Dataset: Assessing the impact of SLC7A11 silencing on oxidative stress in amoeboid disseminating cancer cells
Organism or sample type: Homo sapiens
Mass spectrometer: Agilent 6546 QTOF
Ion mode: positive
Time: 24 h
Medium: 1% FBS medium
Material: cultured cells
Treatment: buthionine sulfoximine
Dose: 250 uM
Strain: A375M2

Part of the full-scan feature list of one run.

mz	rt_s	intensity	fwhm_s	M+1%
444.030	222	1.1e4	4	-
357.248	222	9.8e3	5	-
281.123	222	8.7e3	7	-
100.112	222	8.6e3	4	-
466.012	222	8.5e3	4	-
743.891	222	8.4e3	13	-
862.059	222	8.2e3	5	-
102.055	222	8.0e3	6	-
228.170	222	7.2e3	5	-
286.175	222	6.5e3	4	-
593.960	222	6.1e3	6	-
148.060	222	6.0e3	7	-
723.917	222	5.8e3	6	-
547.954	222	5.7e3	7	-
744.079	222	5.5e3	4	-
135.030	222	5.5e3	6	-
144.101	222	4.9e3	5	-
643.938	222	4.5e3	6	-
296.952	222	4.4e3	6	-
370.051	222	4.3e3	6	-
126.055	223	2.4e4	6	-
209.128	223	2.2e4	5	14
545.977	223	2.1e4	7	12
523.996	223	2.1e4	6	-
155.117	223	2.0e4	5	-
110.059	223	1.8e4	6	-
567.958	223	1.8e4	7	17
586.030	223	1.5e4	6	-
160.133	223	1.3e4	4	-
343.233	223	1.2e4	5	-
211.143	223	1.1e4	5	-
130.086	223	1.0e4	5	-
167.092	223	1.0e4	5	-
169.133	223	1.0e4	6	-
124.075	223	9.6e3	6	-
465.982	223	8.9e3	6	-
708.076	223	8.8e3	5	37
294.141	223	8.3e3	4	-
884.039	223	7.7e3	4	-
195.112	223	6.7e3	5	-
130.049	223	6.6e3	13	-
113.071	223	5.4e3	6	-
303.239	223	5.2e3	5	-
110.071	223	5.0e3	8	-
743.926	223	4.7e3	9	-
293.194	223	4.2e3	8	-
313.222	224	1.6e4	5	-
561.943	224	1.1e4	9	21
589.940	224	8.1e3	8	-
361.182	224	7.3e3	5	-
765.873	224	6.6e3	12	-
252.170	224	6.0e3	5	-
605.907	224	4.9e3	9	-
743.916	224	4.8e3	10	-
164.929	225	6.0e3	16	-
765.901	225	4.1e3	9	-
583.925	226	1.1e4	11	-
102.942	226	6.8e3	52	-
100.075	226	5.0e3	12	-
136.931	227	1.8e4	29	-
224.906	227	9.0e3	41	-
236.909	228	5.7e3	5	-
202.924	229	2.1e4	196	-
440.860	229	1.2e4	83	-
264.898	229	1.2e4	32	-
334.874	229	5.5e3	7	-
268.914	229	4.1e3	8	-
334.875	230	5.3e3	26	-
396.893	231	6.0e3	9	-
356.857	231	4.8e3	12	-
334.863	231	4.2e3	50	-
442.837	231	4.1e3	36	-
272.159	233	8.2e3	5	-
312.894	233	6.1e3	30	-
610.808	233	5.9e3	11	-
350.841	233	4.3e3	27	-
281.123	234	1.2e4	8	-
235.118	234	7.1e3	7	-
462.842	234	7.0e3	55	-
348.939	235	7.4e3	6	-
150.077	235	7.1e3	6	-
371.227	235	6.6e3	7	-
112.050	235	6.3e3	7	-
370.920	235	6.1e3	8	-
145.049	236	1.1e4	8	-
236.909	236	5.8e3	18	-
144.101	237	9.8e3	7	-
676.751	238	4.4e3	48	-
456.826	239	1.2e4	124	-
203.222	241	5.0e3	20	-
626.779	242	4.5e3	10	-
214.927	243	1.3e4	15	-
396.885	243	6.9e3	25	30
959.961	243	5.4e3	34	-
258.881	244	1.4e4	51	-
126.127	245	5.4e3	51	-
396.897	246	7.2e3	33	-
478.806	246	5.5e3	39	-
326.868	247	4.2e3	40	-
654.769	248	5.0e3	26	-
434.844	250	1.9e4	248	-
268.916	250	5.4e3	36	-
604.799	251	4.5e3	8	-
218.889	253	1.2e4	50	-
428.035	256	5.5e3	14	-
472.799	256	4.4e3	32	-
320.852	256	4.1e3	46	-
654.769	258	5.9e3	88	-
574.836	259	4.1e3	47	-
374.916	260	6.4e3	28	-
252.865	260	4.6e3	31	-
200.900	261	4.2e3	64	-
396.893	264	8.2e3	15	-
444.799	264	4.1e3	41	-
282.892	265	4.3e3	45	-
436.820	265	4.3e3	72	-
396.885	266	8.1e3	12	-
304.886	266	5.7e3	39	-
436.826	267	4.2e3	26	-
298.869	268	1.1e4	43	-
200.937	268	6.5e3	61	-
616.821	268	4.2e3	46	-
198.962	269	5.0e3	25	-
236.909	270	5.7e3	21	-
252.868	271	4.3e3	4	-
616.828	275	4.4e3	8	-
360.938	276	8.9e3	7	-
398.886	276	6.5e3	16	-
190.992	276	5.3e3	5	-
331.995	277	1.7e4	4	-
353.978	277	9.0e3	5	-
382.920	277	6.7e3	7	-
404.901	277	6.2e3	5	-
140.068	277	5.4e3	4	-
162.050	277	4.9e3	7	-
375.960	277	4.8e3	5	-
281.124	278	2.1e4	7	16
195.112	278	1.6e4	5	-
258.144	278	8.8e3	5	-
241.118	278	5.9e3	5	-
130.049	278	5.6e3	5	-
316.018	278	4.8e3	4	-
453.317	279	1.6e4	9	29
326.930	279	1.4e4	7	-
288.971	279	1.1e4	5	-
411.946	279	1.1e4	6	-
128.985	279	1.1e4	6	-
290.961	279	8.9e3	5	-
134.044	279	8.8e3	5	-
235.118	279	8.1e3	6	-
170.012	279	7.6e3	5	-
200.139	279	7.3e3	7	-
375.976	279	6.1e3	6	-
100.991	279	6.0e3	5	-
242.001	279	5.7e3	6	-
113.008	279	5.6e3	7	-
373.987	279	5.2e3	6	-
340.269	279	5.2e3	7	-
109.991	279	5.2e3	6	-
565.929	279	5.0e3	5	-
310.953	279	4.6e3	8	-
135.002	279	4.3e3	8	-
587.909	279	4.3e3	6	-
389.965	280	1.9e4	6	-
304.949	280	1.8e4	7	-
348.913	280	1.1e4	6	-
396.897	280	1.1e4	22	-
342.896	280	1.0e4	7	-
220.018	280	9.7e3	6	-
418.877	280	9.5e3	208	-
433.929	280	6.3e3	6	-
542.066	280	6.0e3	7	-
271.223	280	5.8e3	11	-
564.048	280	5.4e3	8	34
427.912	280	5.0e3	7	-
376.907	280	4.9e3	27	-
218.949	280	4.4e3	60	-
664.114	281	2.3e4	8	33
150.057	281	1.8e4	20	-
686.096	281	8.0e3	7	42
428.034	281	7.5e3	8	-
285.069	281	5.1e3	5	-
580.014	281	4.1e3	7	-
465.981	282	6.1e3	7	-
255.133	283	1.8e4	8	17
226.154	283	1.4e4	10	19
169.097	283	4.8e3	9	-
130.086	284	4.5e3	20	-
112.050	285	5.2e3	8	-
410.822	285	4.9e3	8	-
181.096	285	4.9e3	12	-
616.818	285	4.3e3	29	-
294.141	286	6.7e3	11	-
594.818	287	5.2e3	15	-
105.000	288	4.1e3	13	-
368.875	289	2.0e4	14	-
102.054	289	1.9e4	11	-
270.975	289	9.5e3	8	-
396.889	289	7.0e3	4	-
352.909	290	1.8e4	14	-
314.950	290	1.0e4	12	22
136.024	290	7.9e3	14	-
240.921	290	5.3e3	27	-
363.968	290	5.1e3	12	-
544.837	290	4.2e3	14	-
550.854	290	4.2e3	10	-
338.921	290	4.2e3	9	-
154.965	291	2.1e4	12	-
316.939	291	5.0e3	13	-
182.963	291	4.9e3	11	-
572.836	291	4.7e3	11	-
380.908	291	4.4e3	14	-
824.713	291	4.2e3	41	-
336.931	292	5.3e3	10	-
241.079	293	5.7e3	14	-
405.845	293	4.2e3	133	-
922.006	295	1.2e4	238	29
632.787	295	8.2e3	198	-
354.886	295	7.9e3	14	-
786.765	295	4.9e3	90	-
574.828	295	4.6e3	8	-
220.944	296	5.2e3	43	-
612.782	299	5.2e3	124	-
356.883	299	4.3e3	59	-
588.823	302	1.2e4	232	-
224.885	302	4.1e3	36	-
121.050	303	2.4e4	183	-
414.851	304	5.3e3	27	-
830.730	304	4.1e3	58	-
574.833	305	4.9e3	81	-
252.871	305	4.9e3	16	-
117.931	306	1.2e4	179	-
391.884	306	4.2e3	27	-
226.899	308	4.6e3	7	-
416.835	308	4.6e3	11	-
610.805	311	8.9e3	242	-
510.826	311	7.4e3	30	-
959.960	311	4.4e3	14	-
214.927	312	1.7e4	45	-
648.754	312	5.8e3	93	-
206.929	312	5.6e3	18	-
764.782	312	4.8e3	64	-
196.916	313	1.2e4	86	-
129.138	315	4.8e3	23	-
594.837	315	4.8e3	95	-
450.811	316	9.4e3	155	-
215.921	316	4.6e3	38	-
321.873	318	4.3e3	26	-
198.962	320	7.2e3	38	-
959.962	320	5.1e3	32	-
492.977	320	4.7e3	18	-
273.038	322	1.6e4	18	-
230.890	322	1.2e4	184	-
486.960	322	8.6e3	18	-
449.002	322	5.8e3	20	41
502.925	322	4.4e3	13	-
152.037	323	1.5e4	16	-
140.950	323	1.3e4	235	-
223.074	323	1.0e4	20	-
444.800	323	6.2e3	116	-
450.991	323	5.2e3	23	-
640.941	323	5.0e3	20	-
356.891	323	4.3e3	56	-
464.979	324	1.9e4	19	-
326.930	324	4.5e3	7	-
449.007	324	4.2e3	4	-
470.994	324	4.2e3	18	-
363.091	325	1.4e4	19	19
304.949	325	6.1e3	12	-
356.893	325	4.8e3	28	-
169.097	326	2.2e4	20	-
341.110	327	9.2e3	17	-
214.927	329	1.8e4	60	-
212.879	331	6.7e3	94	-
352.873	331	4.2e3	33	-
632.792	332	5.6e3	12	-
428.926	333	4.7e3	9	-
196.916	334	1.1e4	13	-
372.870	334	9.4e3	180	-
284.215	335	5.5e3	85	-
582.907	336	5.6e3	10	-
406.944	337	1.0e4	26	-
111.008	338	5.0e3	10	-
428.925	338	4.8e3	23	-
215.015	339	1.7e4	23	13
572.857	341	5.1e3	152	-
764.786	344	5.5e3	141	-
271.916	345	6.6e3	120	-
127.050	345	4.2e3	17	-
239.033	347	6.2e3	18	-
127.086	347	5.8e3	16	-
198.037	347	4.5e3	9	-
436.977	348	8.8e3	19	-
410.817	348	7.3e3	112	-
239.042	348	4.9e3	23	-
100.039	348	4.4e3	16	-
223.078	349	1.0e4	20	-
550.868	349	5.2e3	73	-
281.123	349	5.0e3	11	-
399.019	349	4.2e3	16	-
102.055	350	1.3e4	20	-
396.895	350	9.5e3	80	-
173.092	351	5.8e3	17	-
401.008	351	5.5e3	17	-
414.996	352	1.6e4	19	-
127.063	352	5.9e3	10	-
245.050	353	1.2e4	22	-
126.936	353	1.1e4	118	-
590.960	353	7.0e3	20	-
654.769	353	5.0e3	55	-
394.848	353	4.6e3	10	-
594.839	354	4.9e3	106	-
452.944	354	4.7e3	22	-
394.851	355	6.5e3	156	-
110.975	357	9.3e3	21	-
314.951	357	5.0e3	8	-
220.944	357	4.9e3	16	-
802.732	357	4.6e3	80	-
330.928	358	1.3e4	14	-
133.031	358	1.0e4	15	-
150.058	358	9.7e3	12	-
104.052	358	8.7e3	10	-
368.875	358	6.8e3	18	-
352.906	358	5.7e3	14	-
780.753	358	4.5e3	67	-
352.934	359	7.8e3	79	-
154.965	359	5.8e3	11	-
764.772	359	4.4e3	9	-
764.792	362	5.5e3	25	-
352.911	362	4.4e3	7	-
550.868	364	5.2e3	113	-
196.916	365	1.2e4	131	-
394.872	366	4.5e3	52	-
176.979	367	7.7e3	111	-
236.910	368	6.4e3	44	-
626.778	368	4.8e3	14	-
405.846	368	4.3e3	41	-
204.122	369	1.8e4	12	15
216.922	369	4.2e3	24	-
780.754	370	4.7e3	32	-
604.791	371	9.5e3	216	-
118.927	371	6.6e3	248	-
642.737	372	4.2e3	25	-
396.886	374	8.1e3	11	-
406.853	374	7.8e3	160	-
167.996	374	4.5e3	16	-
574.823	374	4.2e3	6	-
413.844	375	4.7e3	13	-
626.770	376	7.3e3	179	-
289.016	377	1.9e4	16	17
306.890	377	4.7e3	53	-
486.960	377	4.4e3	15	-
251.069	378	2.3e4	15	12
130.049	378	2.1e4	21	11
464.979	378	9.2e3	15	20
766.764	378	4.4e3	57	-
152.032	379	6.2e3	16	-
295.033	380	1.1e4	17	-
273.038	380	7.3e3	17	-
152.036	380	6.6e3	15	-
396.829	380	4.9e3	106	-
343.960	383	1.3e4	20	-
171.121	384	4.6e3	28	-
143.117	386	5.3e3	23	-
786.761	386	4.3e3	11	-
374.903	387	2.0e4	217	-
566.844	387	1.6e4	141	-
172.115	387	6.1e3	19	-
436.859	387	5.1e3	80	-
642.739	387	4.8e3	31	-
101.071	387	4.6e3	18	-
220.944	387	4.5e3	14	-
510.826	388	1.1e4	101	-
209.128	389	1.4e4	18	-
396.892	389	7.8e3	16	-
210.132	389	4.3e3	9	-
590.802	390	1.1e4	151	-
129.102	391	1.3e4	22	-
436.821	391	5.6e3	90	-
158.153	392	1.2e4	23	-
574.836	392	7.0e3	40	-
356.885	392	5.6e3	76	-
246.944	392	5.5e3	70	-
358.882	392	5.4e3	34	-
454.868	392	4.2e3	51	-
414.839	393	1.7e4	195	-
552.856	393	1.2e4	83	-
612.782	393	5.5e3	126	-
375.904	394	4.5e3	107	-
123.055	396	9.8e3	27	-
648.755	396	5.1e3	34	-
398.874	399	1.7e4	189	-
224.906	399	5.5e3	111	-
176.979	400	8.2e3	46	-
574.828	400	5.4e3	8	-
152.907	401	5.1e3	32	-
296.916	402	8.4e3	98	-
218.949	403	5.0e3	18	-
396.885	404	8.9e3	53	-
223.078	404	4.7e3	20	-
